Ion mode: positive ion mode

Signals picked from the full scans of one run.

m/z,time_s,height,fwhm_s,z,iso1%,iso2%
338.823,20,3.0e0,5,-,-,-
111.998,21,3.0e0,7,-,-,-
118.943,22,1.9e1,7,-,-,-
186.964,22,1.7e1,4,-,-,-
102.103,22,4.6e0,7,-,-,-
145.951,23,3.5e1,6,-,-,-
117.937,24,2.4e1,8,-,-,-
113.967,25,5.3e1,4,-,-,-
101.045,25,4.1e0,2,-,-,-
157.999,26,5.1e0,5,-,-,-
124.952,26,2.0e0,3,-,-,-
293.875,26,3.0e0,3,-,-,-
147.073,27,4.1e0,4,-,-,-
138.973,28,3.0e0,4,-,-,-
129.034,28,5.2e0,10,-,-,-
145.928,29,1.6e1,4,-,-,-
111.025,29,8.6e0,4,-,-,-
105.971,30,4.1e0,5,-,-,-
124.958,30,3.0e0,4,-,-,-
128.952,30,4.3e1,19,-,-,-
163.097,30,6.1e0,4,-,-,-
113.965,31,5.2e1,5,-,-,-
111.979,31,6.1e0,3,-,-,-
102.086,31,6.1e0,8,-,-,-
130.972,31,3.7e1,3,-,-,-
223.067,31,4.1e0,8,-,-,-
145.933,32,3.1e1,5,-,-,-
185.026,32,3.0e0,6,-,-,-
195.904,33,4.1e0,4,-,-,-
163.933,34,6.8e0,4,-,-,-
126.983,34,4.1e0,5,-,-,-
139.973,35,1.1e1,2,-,-,-
111.022,35,1.0e1,4,-,-,-
100.979,35,2.0e0,5,-,-,-
112.959,35,7.0e0,6,-,-,-
139.021,36,1.0e1,8,-,-,-
129.956,36,5.1e0,6,-,-,-
114.973,36,1.5e1,5,-,-,-
145.938,37,3.2e1,9,-,-,-
117.935,37,2.2e1,8,-,-,-
